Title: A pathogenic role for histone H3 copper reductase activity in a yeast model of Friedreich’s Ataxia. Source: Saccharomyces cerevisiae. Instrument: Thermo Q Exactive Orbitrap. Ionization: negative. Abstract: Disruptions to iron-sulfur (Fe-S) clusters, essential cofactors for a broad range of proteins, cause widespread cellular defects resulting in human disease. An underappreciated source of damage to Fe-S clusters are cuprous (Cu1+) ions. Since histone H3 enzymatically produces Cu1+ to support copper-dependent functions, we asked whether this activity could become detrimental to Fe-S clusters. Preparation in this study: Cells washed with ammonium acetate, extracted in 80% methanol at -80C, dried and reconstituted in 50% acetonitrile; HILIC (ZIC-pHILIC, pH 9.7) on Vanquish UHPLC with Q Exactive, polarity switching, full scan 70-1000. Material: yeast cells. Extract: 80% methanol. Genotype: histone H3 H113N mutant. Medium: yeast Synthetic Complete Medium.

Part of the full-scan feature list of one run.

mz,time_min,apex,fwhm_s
140.9754,9.29,1.6e5,12
406.0347,9.29,1.1e5,15
227.0323,9.29,1.0e5,12
122.0429,9.29,9.0e4,58
128.0432,9.29,8.8e4,41
148.0605,9.29,7.4e4,96
194.8719,9.34,1.3e6,9
475.1266,9.34,8.5e5,14
322.0444,9.34,8.4e5,17
202.0713,9.34,7.7e5,44
96.9554,9.34,6.5e5,17
176.9618,9.34,5.0e5,17
216.9277,9.34,4.2e5,17
96.9820,9.34,3.9e5,17
573.1036,9.34,3.7e5,12
140.9163,9.34,3.6e5,14
434.1178,9.34,3.6e5,14
512.8223,9.34,3.5e5,17
78.9653,9.34,2.6e5,15
671.0805,9.34,2.5e5,12
238.8940,9.34,2.5e5,12
552.9529,9.34,2.3e5,14
610.7994,9.34,1.6e5,14
78.9764,9.34,1.6e5,12
78.9391,9.34,1.4e5,12
510.8603,9.34,1.3e5,12
227.2012,9.34,1.2e5,131
243.0383,9.34,1.0e5,23
143.0532,9.34,9.0e4,53
216.9153,9.34,8.3e4,15
215.0094,9.34,8.2e4,94
265.1127,9.34,7.5e4,99
171.1019,9.34,6.7e4,161
154.0862,9.34,5.9e4,29
336.1411,9.39,5.3e5,11
243.0443,9.39,3.0e5,44
135.0301,9.39,1.8e5,69
393.9709,9.39,1.5e5,11
118.9504,9.39,1.3e5,29
434.1712,9.39,1.3e5,11
462.1773,9.39,1.1e5,20
136.9610,9.39,8.9e4,26
132.9951,9.43,1.3e6,14
133.0089,9.43,1.1e6,12
133.0078,9.43,9.4e5,12
71.0125,9.43,9.1e5,14
260.1249,9.43,6.1e5,11
295.9941,9.43,6.0e5,11
132.9732,9.43,5.9e5,12
372.1177,9.43,4.3e5,11
133.0338,9.43,2.7e5,11
182.9960,9.43,2.7e5,14
133.0036,9.43,2.5e5,11
133.0215,9.43,2.5e5,11
364.9441,9.43,1.9e5,26
72.9917,9.43,1.2e5,20
115.0159,9.43,1.2e5,12
470.0954,9.43,9.9e4,24
519.0514,9.43,7.6e4,15
132.9968,9.48,1.4e6,14
133.0311,9.48,1.2e6,12
133.0183,9.48,9.9e5,14
133.0537,9.48,8.6e5,14
445.0529,9.48,8.2e5,12
287.9948,9.48,7.5e5,14
133.0172,9.48,6.9e5,14
133.0198,9.48,3.6e5,14
133.0055,9.48,3.5e5,12
133.0266,9.48,2.0e5,17
173.1286,9.48,1.6e5,15
363.1341,9.48,8.7e4,18
245.1253,9.48,7.9e4,12
531.1105,9.48,5.5e4,12
167.0816,9.48,4.1e4,70
94.0286,9.48,3.7e4,27
203.0666,9.53,1.4e6,15
480.9817,9.53,9.0e5,15
302.1469,9.53,8.1e5,15
335.1571,9.53,7.4e5,15
435.1189,9.53,5.1e5,15
178.0234,9.53,3.1e5,18
502.9512,9.53,2.2e5,15
166.9742,9.53,2.1e5,12
476.0741,9.53,1.7e5,15
211.9863,9.53,1.7e5,12
274.0334,9.53,1.6e5,21
400.1235,9.53,1.4e5,20
308.0983,9.53,1.3e5,15
250.9720,9.53,1.2e5,15
217.0553,9.53,8.2e4,26
160.0393,9.53,6.8e4,15
148.0490,9.53,6.7e4,51
305.9351,9.53,6.5e4,21
148.0393,9.53,6.0e4,18
182.9360,9.53,5.8e4,116
173.1034,9.53,5.7e4,72
249.0990,9.53,5.2e4,30
185.0561,9.53,5.0e4,18
129.1021,9.53,4.5e4,63
150.0551,9.53,3.8e4,21
